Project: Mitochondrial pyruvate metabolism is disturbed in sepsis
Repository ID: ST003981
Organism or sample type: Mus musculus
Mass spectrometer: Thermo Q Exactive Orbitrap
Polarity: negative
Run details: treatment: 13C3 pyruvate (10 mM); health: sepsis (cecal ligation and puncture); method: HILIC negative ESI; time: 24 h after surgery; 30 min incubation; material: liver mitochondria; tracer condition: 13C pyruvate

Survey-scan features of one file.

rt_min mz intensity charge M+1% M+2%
5.66 208.072 1.7e6 1 10 -
5.66 208.096 5.9e5 - - -
5.66 207.985 5.3e5 - - -
5.70 290.067 5.8e6 1 11 -
5.70 99.009 8.7e5 - - -
5.71 235.973 8.1e6 - - -
5.73 276.051 1.1e6 - - -
5.73 304.051 6.2e5 - - -
5.73 503.227 5.4e5 - - -
5.74 116.928 8.2e6 - - -
5.74 208.070 2.4e6 - - -
5.76 208.072 1.3e6 - - -
5.78 141.017 1.2e7 - - -
5.78 234.975 1.1e7 - - -
5.78 235.973 9.2e6 - - -
5.78 113.024 2.2e6 - - -
5.79 116.928 1.0e7 - - -
5.81 234.975 1.1e7 - - -
5.87 155.002 4.3e6 - - -
5.89 193.071 7.7e5 - - -
5.91 119.035 2.3e6 - - -
5.93 141.017 1.4e7 - - -
5.93 116.929 1.3e7 - - -
5.93 155.002 4.6e6 - - -
5.93 113.024 2.3e6 - - -
5.94 234.975 1.1e7 - - -
6.00 164.072 4.4e6 - - -
6.09 116.929 1.4e7 - - -
6.09 114.056 3.0e6 - - -
6.09 214.070 8.0e5 - - -
6.10 194.906 6.3e5 - - -
6.11 172.958 8.7e5 - - -
6.18 187.109 2.2e6 1 8 -
6.19 116.929 1.2e7 - - -
6.19 236.971 5.1e6 - - -
6.20 231.134 5.0e6 1 11 -
6.21 201.124 7.9e6 1 10 -
6.21 156.103 4.9e6 - - -
6.21 281.113 9.7e5 1 12 -
6.22 258.145 5.1e5 - - -
6.23 116.929 1.3e7 - - -
6.24 217.119 1.5e6 - - -
6.31 158.119 7.3e6 1 8 -
6.31 240.121 4.9e5 - - -
6.32 335.077 5.3e5 - - -
6.36 275.084 5.6e5 - - -
6.37 193.082 6.8e6 1 4 -
6.45 116.929 1.6e7 - - -
6.47 353.941 6.3e5 - - -
6.48 155.002 6.1e6 - - -
6.48 221.957 2.4e6 1 5 -
6.48 220.960 1.5e6 - - -
6.48 222.955 5.3e5 - - -
6.49 411.934 4.9e5 - - -
6.50 177.968 1.8e6 - - -
6.50 174.954 9.3e5 - - -
6.51 116.929 1.5e7 - - -
6.51 113.024 2.3e6 - - -
6.53 116.929 1.4e7 - - -
6.53 160.061 1.3e6 - - -
6.53 257.924 5.1e5 - - -
6.58 244.129 9.5e5 1 11 -
6.62 141.017 1.6e7 - - -
6.62 148.053 1.6e6 - - -
6.63 116.929 1.5e7 - - -
6.63 146.046 8.1e6 - - -
6.63 203.067 6.2e5 - - -
6.65 116.929 1.6e7 - - -
6.65 217.082 1.3e6 1 9 -
6.66 215.140 2.4e6 1 11 -
6.66 275.124 8.4e5 - - -
6.69 157.091 1.2e7 - - -
6.69 112.098 7.7e5 - - -
6.70 128.035 5.3e6 - - -
6.70 156.085 1.4e6 - - -
6.71 151.063 3.6e6 - - -
6.71 149.056 2.9e6 - - -
6.71 289.114 6.3e5 - - -
6.72 102.056 3.5e6 - - -
6.72 150.059 3.0e6 - - -
6.72 261.986 1.5e6 1 9 38
6.72 315.080 7.6e5 1 12 -
6.72 103.059 6.1e5 - - -
6.73 128.035 5.8e6 1 6 19
6.73 168.028 2.2e6 1 7 20
6.73 262.984 2.1e6 1 9 24
6.73 228.048 1.5e6 1 9 22
6.73 134.895 6.0e5 - - -
6.75 219.062 4.9e5 - - -
6.79 383.113 5.0e5 - - -
6.82 371.192 7.7e5 1 19 -
6.83 333.057 1.2e7 1 9 2
6.86 98.061 5.3e5 - - -
6.90 132.030 5.5e6 1 4 -
6.90 203.067 5.9e5 - - -
6.94 113.024 2.2e6 - - -
6.94 210.999 6.1e5 - - -
6.97 87.045 3.2e6 - - -
6.97 171.041 2.0e6 1 6 -
6.97 189.052 7.1e5 - - -
6.97 211.033 5.6e5 - - -
7.01 113.024 2.1e6 - - -
7.03 260.088 1.0e6 - - -
7.03 258.037 5.5e5 - - -
7.04 241.011 5.4e5 - - -
7.04 248.968 5.3e5 - - -
7.04 154.012 5.1e5 - - -
7.08 113.024 2.5e6 - - -
7.12 302.962 8.5e5 - - -
7.16 155.002 8.1e6 - - -
7.16 115.921 4.4e6 - - -
7.26 271.939 5.0e6 - - -
7.26 193.035 2.4e6 - - -
7.26 184.896 8.8e5 - - -
7.26 211.919 4.8e5 - - -
7.27 303.960 1.5e6 - - -
7.32 197.031 4.9e5 - - -
7.34 132.067 5.3e5 - - -
7.37 140.108 2.9e6 - - -
7.37 322.185 1.6e6 - - -
7.37 353.941 6.4e5 - - -
7.37 280.175 5.6e5 - - -
7.42 202.987 7.4e5 - - -
7.46 240.968 6.6e5 - - -
7.47 155.002 9.0e6 - - -
7.50 251.103 1.6e6 - - -
7.51 316.120 6.8e5 - - -
7.68 155.002 9.9e6 - - -
7.68 113.024 2.6e6 1 5 -
7.68 141.018 5.5e5 - - -
7.69 115.921 6.6e6 - - -
7.70 247.111 2.0e6 - - -
7.71 292.129 2.1e6 1 16 -
7.72 195.051 2.8e6 - - -
7.88 127.001 4.0e6 - - -
7.89 155.002 1.1e7 - - -
7.89 165.040 6.3e5 - - -
7.89 128.072 4.8e5 - - -
7.96 262.165 1.1e6 - - -
7.96 318.227 1.0e6 - - -
7.97 324.092 5.1e5 - - -
8.00 372.187 9.0e5 1 21 -
8.00 233.096 6.4e5 - - -
8.08 135.030 6.7e5 - - -
8.10 290.952 8.5e5 - - -
8.12 224.059 9.3e5 - - -
8.12 159.894 5.9e5 - - -
8.13 445.052 5.9e5 - - -
8.14 155.002 1.1e7 - - -
8.15 300.126 2.8e6 - - -
8.16 159.122 5.8e5 - - -
8.19 206.049 7.0e5 - - -
8.21 235.108 3.8e6 1 13 -
8.26 134.047 1.6e7 - - -
8.26 483.133 4.9e5 - - -
8.27 401.129 2.9e6 - - -
8.28 312.094 2.4e6 1 11 -
8.28 343.089 1.7e6 - - -
8.28 329.083 1.2e6 - - -
8.28 384.024 4.9e5 - - -
8.29 302.065 5.0e6 1 11 30
8.29 266.088 4.9e6 1 11 -
8.29 370.135 1.5e6 1 16 -
8.29 382.028 1.2e6 - - -
8.29 354.103 1.1e6 1 15 -
8.29 383.026 8.7e5 - - -
8.29 443.048 6.2e5 - - -
8.29 356.003 6.2e5 - - -
8.29 327.106 5.3e5 - - -
8.29 442.050 5.3e5 - - -
8.29 408.112 4.8e5 - - -
8.30 342.103 5.4e5 - - -
8.32 240.121 5.5e5 - - -
8.34 155.002 1.2e7 1 3 4
8.35 221.093 2.8e6 1 13 -
8.36 223.019 2.6e6 - - -
8.36 299.005 1.1e6 - - -
8.36 305.022 7.4e5 - - -
8.39 399.978 1.1e6 - - -
8.40 318.973 2.0e6 - - -
8.40 169.012 1.5e6 - - -
8.40 156.991 9.0e5 - - -
8.40 238.869 6.0e5 - - -
8.40 234.872 5.3e5 - - -
8.40 217.002 7.9e6 - - -
8.40 201.025 3.2e6 - - -
8.40 94.981 2.8e6 - - -
8.40 172.958 1.4e6 - - -
8.40 335.077 6.9e5 - - -
8.40 283.027 6.4e5 - - -
8.40 292.129 5.9e5 - - -
8.41 316.977 4.9e6 - - -
8.41 142.020 1.7e6 - - -
8.41 251.103 7.2e5 - - -
8.42 398.981 1.0e6 - - -
8.42 240.870 8.3e5 - - -
8.42 173.009 4.9e5 - - -
8.44 156.001 7.0e5 - - -
8.44 142.998 6.0e5 - - -
8.45 226.996 1.0e6 - - -
